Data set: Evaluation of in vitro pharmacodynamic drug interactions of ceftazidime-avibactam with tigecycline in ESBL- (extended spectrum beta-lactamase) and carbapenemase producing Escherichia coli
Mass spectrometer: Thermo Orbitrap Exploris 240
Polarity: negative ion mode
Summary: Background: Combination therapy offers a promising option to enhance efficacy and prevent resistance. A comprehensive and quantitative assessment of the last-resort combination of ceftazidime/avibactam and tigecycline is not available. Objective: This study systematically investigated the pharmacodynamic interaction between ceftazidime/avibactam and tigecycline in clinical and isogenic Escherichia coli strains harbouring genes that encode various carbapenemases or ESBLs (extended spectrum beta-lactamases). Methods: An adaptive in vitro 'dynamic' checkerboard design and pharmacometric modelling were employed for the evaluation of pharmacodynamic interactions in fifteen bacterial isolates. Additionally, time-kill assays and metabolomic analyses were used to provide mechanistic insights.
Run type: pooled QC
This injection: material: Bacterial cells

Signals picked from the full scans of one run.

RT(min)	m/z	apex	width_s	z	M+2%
6.14	78.919	5.2e5	4	-	-
6.14	241.802	3.8e5	6	1	73
6.14	256.735	2.8e5	4	-	-
6.14	264.726	1.8e5	4	-	-
6.14	304.680	1.5e5	4	-	-
6.14	163.897	1.3e5	5	-	-
6.14	165.895	1.3e5	5	-	-
6.14	176.826	1.2e5	4	-	-
6.14	306.678	1.1e5	4	-	-
6.14	245.798	1.1e5	5	-	-
6.14	302.683	9.8e4	4	-	-
6.14	287.750	7.3e4	4	-	-
6.15	212.786	1.0e6	6	-	-
6.15	239.805	2.6e5	6	-	-
6.16	333.872	2.1e5	6	1	82
6.16	331.874	1.5e5	6	-	-
6.17	178.816	7.3e5	9	-	-
6.17	176.818	5.0e5	9	-	-
6.17	220.777	2.1e5	6	-	-
6.18	282.085	1.2e6	7	1	-
6.20	89.024	1.2e6	2	-	-
6.20	162.940	1.1e5	24	-	-
6.21	187.010	8.0e4	86	-	-
6.22	61.018	2.2e6	4	-	-
6.22	73.030	4.9e5	9	-	-
6.22	345.080	1.1e5	7	-	-
6.22	154.054	7.2e4	9	-	-
6.23	289.922	7.9e5	10	1	52
6.23	156.054	4.8e5	11	-	-
6.23	153.061	2.0e5	12	-	-
6.23	356.172	1.9e5	16	1	-
6.23	293.917	1.9e5	9	-	-
6.23	312.047	1.4e5	15	-	-
6.23	60.017	1.0e5	5	-	-
6.23	283.908	1.0e5	10	-	-
6.23	244.965	8.2e4	76	-	-
6.23	291.099	7.5e4	6	-	-
6.24	287.925	6.5e5	10	-	-
6.24	153.054	4.7e5	8	-	-
6.24	239.035	4.0e5	17	-	-
6.24	331.105	2.7e5	9	-	-
6.24	407.091	7.3e4	8	-	-
6.24	281.911	7.2e4	11	-	-
6.25	89.024	1.9e6	3	1	-
6.25	236.061	5.3e5	16	-	-
6.25	252.035	2.2e5	15	-	-
6.25	347.079	1.7e5	10	-	-
6.25	212.016	1.5e5	14	-	-
6.25	255.009	8.6e4	14	-	-
6.25	391.114	8.0e4	9	-	-
6.26	168.836	2.2e6	9	-	-
6.26	148.044	1.1e6	11	1	4
6.26	105.051	1.1e5	11	-	-
6.26	235.954	8.5e4	11	-	-
6.28	61.018	2.1e6	4	-	-
6.28	134.865	3.4e5	29	-	-
6.28	136.863	1.8e5	7	-	-
6.29	89.024	2.0e6	11	1	3
6.29	281.099	1.9e6	6	1	1
6.29	132.868	6.4e5	6	-	-
6.29	172.832	3.2e5	15	-	-
6.29	296.069	1.6e5	14	-	-
6.29	155.057	8.5e4	11	-	-
6.30	254.080	2.2e5	6	1	31
6.30	437.215	1.3e5	4	1	-
6.30	351.971	1.3e5	6	-	-
6.30	154.054	7.8e4	12	-	-
6.31	353.968	1.4e5	6	-	-
6.31	355.966	9.7e4	7	-	-
6.32	170.092	6.3e5	16	-	-
6.32	88.040	9.6e4	9	-	-
6.33	73.030	4.6e5	2	-	-
6.34	176.826	2.8e5	12	-	-
6.35	156.991	5.6e5	5	-	-
6.35	136.863	1.4e5	16	-	-
6.36	61.018	2.2e6	6	-	-
6.37	141.017	2.1e6	20	-	-
6.37	148.044	4.3e5	6	-	-
6.38	174.827	3.7e5	34	-	-
6.41	156.991	5.8e5	6	-	-
6.42	61.018	2.1e6	3	-	-
6.42	73.030	5.0e5	5	-	-
6.44	170.092	5.7e5	3	-	-
6.44	201.848	2.2e5	24	-	-
6.45	176.826	3.9e5	19	-	-
6.45	175.828	8.7e4	29	-	-
6.45	173.082	8.0e4	5	-	-
6.46	141.017	2.2e6	6	-	-
6.46	197.852	1.3e6	20	1	28
6.46	89.024	1.1e6	4	-	-
6.46	195.855	1.1e6	29	-	-
6.46	73.030	5.0e5	4	-	-
6.46	127.001	1.7e5	96	-	-
6.49	61.018	2.1e6	3	-	-
6.50	132.868	4.6e5	8	-	-
6.50	328.046	9.1e4	5	-	-
6.54	141.017	2.1e6	7	-	-
6.54	146.966	1.9e6	5	-	-
6.54	173.831	2.5e5	3	-	-
6.54	163.061	1.1e5	6	1	-
6.54	179.038	1.0e5	27	-	-
6.54	160.062	1.0e5	6	-	-
6.55	61.018	2.1e6	3	-	-
6.57	73.030	5.4e5	4	-	-
6.59	61.018	2.1e6	7	-	-
6.60	132.868	4.2e5	3	-	-
6.63	134.895	2.0e5	23	-	-
6.63	119.947	1.1e5	29	-	-
6.64	61.018	2.0e6	2	-	-
6.65	146.966	1.8e6	4	-	-
6.67	61.018	2.0e6	3	-	-
6.67	170.092	4.2e5	9	-	-
6.67	116.072	2.5e5	6	-	-
6.68	121.089	1.1e6	4	-	-
6.68	156.991	5.3e5	7	-	-
6.71	121.089	2.0e6	2	-	-
6.72	165.020	1.5e5	5	-	-
6.73	61.018	2.0e6	3	-	-
6.73	179.038	8.8e4	4	-	-
6.75	116.072	9.6e5	4	-	-
6.75	156.991	5.1e5	3	-	-
6.76	132.868	4.4e5	11	-	-
6.76	288.193	4.0e5	6	1	-
6.77	264.149	3.6e5	6	1	29
6.77	291.168	2.2e5	6	1	-
6.78	116.072	1.4e6	3	-	-
6.78	304.098	7.3e4	9	-	-
6.79	65.015	1.8e5	14	-	-
6.80	73.030	6.7e5	14	-	-
6.83	168.836	1.1e6	4	-	-
6.83	121.030	6.5e5	4	1	-
6.83	179.038	9.1e4	5	-	-
6.85	132.868	4.6e5	12	-	-
6.85	203.092	2.9e5	15	1	-
6.85	172.832	2.1e5	26	-	-
6.86	213.125	3.8e5	6	1	-
6.87	61.018	2.2e6	7	-	-
6.87	146.966	1.8e6	6	-	-
6.87	198.075	8.7e4	14	-	-
6.89	136.892	2.5e5	17	-	-
6.89	219.066	1.3e5	16	-	-
6.89	179.047	9.4e4	14	-	-
6.90	146.966	1.8e6	5	-	-
6.90	168.836	1.1e6	14	-	-
6.90	116.929	1.1e5	18	-	-
6.90	173.831	8.1e4	4	-	-
6.91	120.085	4.9e5	14	-	-
6.91	143.035	1.4e5	3	-	-
6.91	135.895	9.2e4	17	-	-
6.91	106.041	7.3e4	6	-	-
6.93	134.895	8.2e5	17	-	-
6.93	171.066	3.3e5	2	-	-
6.93	356.172	1.6e5	21	-	-
6.93	171.834	8.1e4	4	-	-
6.93	122.086	7.5e4	12	-	-
6.94	132.868	3.7e5	4	-	-
6.94	194.906	2.0e5	15	-	-
6.96	61.018	2.0e6	3	-	-
6.97	171.066	1.6e6	3	-	-
6.98	103.040	1.2e5	6	-	-
6.98	85.030	7.6e4	40	-	-
7.00	61.018	2.0e6	4	-	-
7.00	146.966	1.5e6	3	-	-
7.00	73.030	7.4e5	7	-	-
7.01	171.066	1.9e6	3	1	-
7.01	127.077	1.4e5	5	-	-
7.01	169.834	9.0e4	3	-	-
7.01	192.856	8.9e4	6	-	-
7.02	156.991	5.0e5	15	-	-
7.02	209.949	3.2e5	4	1	17
7.02	190.859	1.3e5	6	-	-
7.03	163.841	2.6e5	5	-	-
7.03	286.912	1.7e5	4	-	-
7.03	210.932	1.4e5	6	-	-
7.03	167.837	1.1e5	4	-	-
7.03	235.954	9.7e4	6	-	-
7.04	141.017	1.9e6	4	-	-
7.04	208.935	3.7e5	6	-	-
7.04	165.838	2.8e5	5	-	-
7.04	187.109	1.2e5	6	1	-
7.04	232.925	1.1e5	4	-	-
7.04	167.835	8.0e4	4	-	-
7.04	288.909	7.6e4	3	-	-
7.05	179.038	1.1e5	14	1	-
7.06	267.146	1.3e5	6	1	-
7.06	136.863	1.2e5	31	-	-
7.06	158.939	1.0e5	18	-	-
7.08	119.073	1.6e6	3	-	-
7.09	61.018	2.1e6	2	-	-
7.10	61.018	2.1e6	3	-	-
7.10	156.991	8.7e5	7	-	-
7.10	132.868	4.7e5	2	-	-
7.13	61.018	2.1e6	3	-	-
7.13	132.868	5.0e5	7	-	-
7.13	171.834	2.8e5	6	-	-
7.13	283.029	8.3e4	12	-	-
7.15	247.923	1.6e5	10	-	-
7.16	121.089	1.9e6	3	-	-
7.16	146.966	9.6e5	6	-	-
7.17	202.026	2.4e5	16	1	11
7.17	249.920	2.1e5	10	-	-
7.17	256.934	1.1e5	11	1	67
7.17	196.059	1.1e5	9	-	-
7.18	201.026	2.2e6	16	1	2
7.18	254.937	3.1e5	9	-	-
7.18	240.970	1.6e5	13	1	58
7.18	118.070	1.4e5	13	-	-
7.18	218.007	1.1e5	16	1	-
7.18	236.971	8.3e4	12	-	-
7.18	251.918	7.8e4	9	-	-
7.18	217.050	7.3e4	9	-	-
7.19	156.991	8.6e5	4	1	9
7.19	197.852	5.6e5	12	1	26
7.19	261.085	1.0e5	9	-	-
7.20	61.018	2.1e6	3	-	-
7.20	121.089	1.5e6	4	-	-
7.20	173.831	5.1e5	9	-	-
7.20	244.965	7.6e4	12	-	-
7.21	137.105	5.9e5	19	-	-
7.21	195.855	4.8e5	12	-	-
7.21	235.974	3.9e5	14	1	-
7.21	201.848	9.9e4	12	-	-
7.22	217.003	1.7e6	15	-	-
7.22	171.834	5.7e5	6	-	-
7.22	234.976	2.0e5	13	1	17
7.22	365.896	1.3e5	2	-	-
7.22	261.892	1.2e5	4	-	-
7.23	61.018	2.1e6	3	-	-
7.23	203.023	3.2e5	16	-	-
7.23	367.893	1.0e5	3	-	-
7.23	121.030	7.3e4	26	-	-
7.25	153.869	7.2e5	4	-	-
7.25	155.866	4.5e5	4	-	-
7.25	201.802	2.3e5	4	-	-
7.25	172.842	1.9e5	5	-	-
7.25	174.840	1.7e5	5	-	-
7.25	193.816	1.6e5	5	-	-
7.26	132.868	7.9e5	11	-	-
7.26	247.944	5.6e5	4	-	-
7.26	209.949	4.6e5	8	1	21
7.26	242.927	4.1e5	4	-	-
7.26	249.941	3.4e5	4	-	-
7.26	134.866	2.6e5	16	-	-
7.26	244.924	2.3e5	4	-	-
7.26	136.863	2.0e5	19	-	-
7.26	187.861	1.3e5	7	-	-
7.26	189.858	8.9e4	6	-	-
7.27	134.895	1.7e6	9	-	-
7.27	182.930	7.6e5	2	-	-
7.27	136.892	5.2e5	9	-	-
7.27	134.865	3.8e5	24	-	-
7.27	190.859	2.2e5	5	-	-
7.27	192.857	1.5e5	5	-	-
7.27	133.992	9.5e4	8	-	-
7.27	86.000	7.9e4	93	-	-
7.28	176.826	1.4e6	7	-	-
7.28	164.836	8.1e5	4	1	9
7.28	199.073	6.6e5	3	1	-
7.28	204.088	2.2e5	4	-	-
7.28	185.057	2.0e5	3	-	-
7.28	319.008	1.7e5	6	-	-
7.28	135.895	1.7e5	9	-	-
7.28	178.823	1.5e5	6	-	-
7.28	132.900	1.3e5	4	-	-
7.28	263.889	7.6e4	6	-	-
7.28	269.140	7.5e4	6	-	-
7.28	137.892	7.4e4	9	-	-
7.29	157.908	2.0e6	2	-	-
7.29	174.827	1.1e6	8	-	-
7.29	130.889	7.3e5	2	-	-
7.29	329.153	7.1e5	4	1	33
7.29	255.822	6.9e5	3	-	-
7.29	257.819	6.4e5	4	-	-
7.29	184.927	6.3e5	8	-	-
7.29	194.906	3.8e5	5	-	-
7.29	175.828	3.0e5	7	-	-
7.29	171.066	2.7e5	4	-	-
7.29	246.946	2.3e5	3	-	-
7.29	259.816	2.1e5	4	-	-
7.29	169.834	1.9e5	6	-	-
7.29	277.120	1.7e5	4	-	-
7.29	291.099	1.6e5	3	-	-
7.29	243.028	1.5e5	5	-	-
7.29	241.929	1.5e5	2	-	-
7.29	158.939	1.5e5	5	-	-
7.29	96.970	1.4e5	6	-	-
7.29	221.155	1.4e5	6	-	-
7.29	248.943	1.2e5	3	-	-
7.29	121.944	8.9e4	9	-	-
7.29	186.925	8.5e4	8	-	-
7.29	193.854	8.1e4	3	-	-
7.29	243.926	7.9e4	2	-	-
7.29	195.906	7.7e4	4	-	-
7.30	293.176	2.2e6	5	1	2
7.30	265.038	6.7e5	4	-	-
7.30	161.842	6.1e5	5	-	-
7.30	215.033	5.9e5	4	1	36
7.30	159.845	5.6e5	5	-	-
7.30	173.004	4.1e5	5	-	-
7.30	241.031	3.7e5	5	-	-
7.30	189.862	2.9e5	3	-	-
7.30	387.052	2.8e5	4	-	-
7.30	169.832	2.6e5	5	-	-
7.30	119.947	2.2e5	9	-	-
7.30	328.169	2.1e5	5	1	40
7.30	183.931	1.8e5	5	-	-
7.30	264.041	1.5e5	4	-	-
7.30	301.968	1.1e5	4	-	-
7.30	219.846	9.1e4	4	-	-
7.30	389.049	8.8e4	3	-	-
7.30	283.048	8.7e4	4	-	-
7.30	266.037	8.0e4	4	-	-
7.30	251.981	7.8e4	6	-	-
7.30	321.005	7.7e4	6	-	-
7.30	319.025	7.5e4	3	-	-
7.31	166.835	1.8e6	4	-	-
7.31	276.978	1.2e6	5	-	-
7.31	132.886	1.1e6	3	-	-
7.31	166.837	7.6e5	4	-	-
7.31	300.968	6.5e5	4	-	-
7.31	212.996	6.4e5	3	1	67
7.31	168.832	6.3e5	4	-	-
7.31	278.975	4.0e5	6	-	-
7.31	207.979	3.0e5	4	1	84
7.31	236.106	2.0e5	5	-	-
7.31	241.001	1.9e5	6	-	-
7.31	299.972	1.8e5	4	-	-
7.31	179.956	1.6e5	5	-	-
7.31	440.993	1.5e5	4	1	57
7.31	240.015	1.4e5	4	-	-
7.31	222.968	1.3e5	6	-	-
7.31	216.990	1.3e5	3	-	-
7.31	422.982	1.2e5	5	1	39
7.31	325.005	1.0e5	4	-	-
7.31	234.998	9.8e4	4	-	-
7.31	156.931	9.1e4	16	-	-
7.31	212.929	8.4e4	6	-	-
7.31	221.031	7.8e4	4	-	-
7.31	302.965	7.6e4	4	-	-
7.31	181.953	7.6e4	7	-	-
7.31	369.012	7.3e4	3	-	-
7.32	92.928	1.1e6	6	-	-
7.32	159.906	6.7e5	8	-	-
7.32	152.937	3.5e5	33	1	80
7.32	275.982	3.4e5	4	-	-
7.32	220.971	3.2e5	6	-	-
7.32	222.991	2.0e5	6	-	-
7.32	174.964	1.9e5	4	-	-
7.32	277.978	1.8e5	5	-	-
7.32	280.938	1.0e5	6	-	-
7.32	211.932	9.5e4	4	-	-
7.32	404.942	9.3e4	4	-	-
7.32	360.935	9.0e4	4	-	-
7.32	130.957	8.8e4	11	-	-
7.32	354.956	8.5e4	4	-	-
7.33	129.893	3.9e5	11	-	-
7.33	203.104	9.3e4	4	-	-
7.35	146.867	1.8e5	22	-	-
7.36	134.884	1.8e5	11	-	-
7.37	121.089	6.7e5	23	-	-
7.39	257.114	2.7e5	8	1	-
7.40	119.073	9.5e5	9	-	-
7.41	186.087	6.5e5	3	-	-
7.42	144.870	2.1e5	21	-	-
7.42	148.864	8.3e4	20	-	-
7.43	61.018	1.4e6	2	-	-
7.45	60.017	1.6e6	2	-	-
7.45	72.943	1.0e5	14	-	-
7.45	136.863	9.4e4	5	-	-
7.46	258.921	7.5e5	18	-	-
7.46	174.964	1.3e5	5	-	-
7.46	379.910	7.8e4	18	-	-
7.47	61.018	1.4e6	4	-	-
7.47	172.958	7.6e5	20	-	-
7.47	276.932	5.7e5	19	-	-
7.47	356.916	8.9e4	17	-	-
7.48	167.835	1.2e6	7	-	-
7.48	168.914	1.9e5	44	-	-
7.48	380.906	1.3e5	17	1	20
7.48	259.921	1.2e5	18	-	-
7.48	302.928	9.3e4	13	-	-
7.48	273.989	7.5e4	10	-	-
7.49	198.954	1.7e6	19	-	-
7.49	172.832	4.1e5	5	-	-
7.49	197.958	4.0e5	19	-	-
7.49	173.831	2.6e5	7	-	-
7.49	234.931	2.1e5	21	-	-
7.49	284.004	1.5e5	11	-	-
7.49	328.169	1.2e5	12	-	-
7.49	280.938	9.5e4	16	-	-
7.49	216.965	9.1e4	15	-	-
7.49	292.946	7.9e4	14	-	-
7.51	280.010	8.1e5	11	1	75
7.51	254.939	2.3e5	19	-	-
7.51	199.954	1.6e5	19	-	-
7.51	174.964	1.5e5	3	-	-
7.51	268.901	1.3e5	13	-	-
7.51	197.057	1.1e5	6	-	-
7.51	181.070	1.1e5	7	-	-
7.51	243.028	9.0e4	11	-	-
